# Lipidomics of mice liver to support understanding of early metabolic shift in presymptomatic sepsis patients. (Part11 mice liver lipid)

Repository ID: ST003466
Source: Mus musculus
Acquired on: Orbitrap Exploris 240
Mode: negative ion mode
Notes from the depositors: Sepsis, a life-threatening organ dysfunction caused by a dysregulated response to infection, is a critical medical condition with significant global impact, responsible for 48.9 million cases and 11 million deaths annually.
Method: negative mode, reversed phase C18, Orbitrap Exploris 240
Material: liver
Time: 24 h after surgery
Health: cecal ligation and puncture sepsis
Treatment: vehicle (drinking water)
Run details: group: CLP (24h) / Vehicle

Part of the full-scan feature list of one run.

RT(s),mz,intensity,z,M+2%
461,1007.536,1.9e5,-,-
461,937.541,9.6e4,-,-
461,1052.513,8.4e4,-,-
461,877.505,7.6e4,-,-
461,860.519,4.3e5,1,46
461,793.168,2.2e5,1,92
461,917.543,2.1e5,1,-
461,1006.523,1.8e5,-,-
461,1016.481,1.5e5,-,-
461,872.185,1.3e5,-,-
461,465.246,1.3e5,-,-
461,1007.463,1.2e5,-,-
461,565.281,1.1e5,-,-
461,1006.459,1.1e5,-,-
462,873.157,3.3e5,-,-
462,1062.477,3.0e5,1,-
462,1068.493,2.9e5,1,21
462,954.508,2.3e5,1,-
462,990.481,1.8e5,1,45
462,1130.462,1.6e5,1,-
462,984.527,1.5e5,1,40
462,688.493,1.3e5,-,-
462,935.526,1.2e5,-,-
462,1198.449,1.1e5,1,-
462,1018.485,1.1e5,-,-
462,1058.468,1.0e5,-,-
462,944.489,9.5e4,1,-
462,1136.483,9.5e4,1,-
462,1085.475,9.4e4,-,-
462,892.084,8.1e4,-,-
462,222.985,7.5e4,-,-
463,494.245,3.4e5,-,-
463,928.505,1.7e5,1,32
463,938.474,1.6e5,-,-
463,888.532,1.4e5,-,-
463,996.496,8.1e4,-,-
463,1022.498,7.6e4,1,-
463,820.185,8.0e4,-,-
464,261.892,1.1e5,-,-
464,229.920,1.1e5,-,-
465,204.974,2.2e5,-,-
465,512.166,1.4e5,1,-
465,208.977,1.5e5,-,-
465,254.957,1.4e5,-,-
466,440.889,1.0e5,-,-
466,257.955,8.6e4,-,-
466,504.135,8.2e4,-,-
467,271.007,1.8e5,-,-
467,1032.531,1.1e5,-,-
467,215.868,1.6e5,-,-
467,239.949,1.5e5,-,-
467,1088.491,1.4e5,-,-
467,229.874,1.3e5,-,-
467,217.865,1.2e5,-,-
467,832.588,1.1e5,-,-
467,239.903,1.0e5,-,-
467,271.921,9.8e4,-,-
467,862.091,7.5e4,1,76
467,231.917,7.5e4,-,-
467,761.581,7.4e4,-,-
468,843.166,2.9e5,1,51
468,797.534,7.6e4,1,-
468,956.520,7.5e4,-,-
469,786.528,3.7e5,1,-
469,880.538,2.8e5,-,-
469,942.555,1.6e5,1,-
469,1042.494,8.1e4,1,61
469,348.984,7.6e4,-,-
469,1026.520,4.1e5,-,-
469,820.550,2.6e5,1,-
469,845.565,1.9e5,-,-
469,912.536,1.7e5,1,51
469,1094.508,1.5e5,-,-
469,948.508,1.4e5,-,-
469,870.166,1.2e5,1,55
469,869.165,1.2e5,-,-
469,1496.067,1.0e5,1,42
469,1058.537,7.5e4,-,-
470,964.549,3.8e5,1,21
470,837.477,1.6e5,1,-
470,742.519,1.1e5,-,-
470,522.083,1.1e5,-,-
470,863.162,7.8e4,-,-
471,874.482,4.8e5,1,24
471,833.188,3.0e5,1,70
471,998.423,2.0e5,1,-
471,880.195,1.9e5,1,42
471,893.155,1.7e5,1,80
471,421.226,1.3e5,-,-
471,980.522,1.0e5,1,-
471,1067.414,8.7e4,-,-
471,1478.023,3.5e5,1,44
471,567.088,2.9e5,1,41
471,814.539,2.2e5,1,-
471,879.194,2.1e5,-,-
471,852.490,2.0e5,1,-
471,884.438,1.3e5,-,-
471,846.568,1.1e5,-,-
471,943.476,1.0e5,-,-
471,962.553,1.0e5,1,-
471,990.550,9.6e4,1,-
471,1089.495,9.2e4,-,-
471,864.163,8.6e4,1,-
471,523.081,8.5e4,-,-
471,927.429,8.0e4,-,-
471,804.105,7.7e4,-,-
472,1027.524,2.2e5,1,-
472,823.481,1.9e5,-,-
472,521.083,1.8e5,-,-
472,881.540,1.4e5,-,-
472,883.432,9.3e4,-,-
472,1156.477,9.2e4,1,-
472,879.594,8.7e4,-,-
472,495.243,8.2e4,-,-
472,921.479,8.1e4,-,-
472,1019.498,7.6e4,-,-
473,836.475,3.0e5,-,-
473,796.466,2.9e5,1,42
473,960.538,1.6e5,1,-
473,886.442,9.5e4,-,-
473,801.503,7.7e4,-,-
473,872.488,2.0e5,1,-
473,942.470,1.4e5,-,-
473,926.426,1.0e5,-,-
474,858.453,1.7e5,1,-
474,1066.411,1.4e5,-,-
474,920.476,1.4e5,-,-
474,864.454,1.0e5,1,51
474,467.190,8.6e4,-,-
474,211.949,8.1e4,-,-
475,1004.440,2.1e5,1,-
475,1072.429,9.5e4,1,-
475,1134.399,8.3e4,-,-
475,260.932,8.1e4,-,-
475,212.946,8.0e4,-,-
476,228.960,2.1e5,-,-
476,502.137,1.3e5,-,-
476,1095.510,9.0e4,-,-
476,274.960,8.3e4,-,-
476,492.109,7.7e4,-,-
476,494.106,7.5e4,-,-
477,543.224,7.4e4,-,-
478,836.580,1.1e5,-,-
479,1028.097,8.9e4,-,-
480,1066.206,2.4e5,-,-
480,1089.184,1.5e5,-,-
480,226.966,8.1e4,-,-
480,1036.088,3.6e5,1,-
480,995.199,3.4e5,1,-
480,225.025,1.9e5,-,-
480,1179.160,1.2e5,1,-
480,1078.111,1.1e5,-,-
480,1039.208,1.0e5,-,-
480,232.915,7.8e4,-,-
481,203.087,2.8e5,-,-
481,1093.104,2.7e5,1,-
481,980.230,2.3e5,-,-
481,1028.193,2.2e5,1,-
481,372.901,2.1e5,-,-
481,1055.094,1.6e5,-,-
481,1101.133,1.5e5,-,-
481,1069.066,1.4e5,1,-
481,1114.226,1.2e5,-,-
481,1039.129,1.1e5,-,-
481,985.213,1.1e5,1,-
481,1064.127,1.0e5,-,-
481,1066.068,1.0e5,-,-
481,1076.109,9.6e4,1,-
481,1024.124,8.3e4,-,-
482,224.027,3.1e5,-,-
482,972.221,3.1e5,-,-
482,1090.184,1.5e5,1,61
482,462.116,1.5e5,-,-
482,502.859,1.4e5,-,-
482,248.900,1.3e5,-,-
482,997.123,1.2e5,1,51
482,995.125,1.0e5,-,-
482,580.070,8.9e4,-,-
482,1013.231,7.9e4,1,-
482,1065.212,3.0e5,-,-
482,1080.113,1.2e5,1,-
482,1005.152,1.2e5,1,81
482,996.127,1.1e5,-,-
482,741.159,1.0e5,-,-
482,916.472,9.9e4,-,-
482,1113.227,9.3e4,-,-
482,868.186,9.3e4,-,-
482,310.870,7.7e4,-,-
482,899.566,7.6e4,-,-
483,1045.118,5.0e5,1,30
483,977.231,4.7e5,1,77
483,240.059,4.4e5,1,-
483,1092.103,4.3e5,-,-
483,241.056,3.1e5,-,-
483,993.202,2.7e5,1,-
483,507.121,2.1e5,1,-
483,1068.065,2.0e5,-,-
483,1067.204,1.9e5,1,46
483,1100.133,1.7e5,-,-
483,508.876,1.3e5,-,-
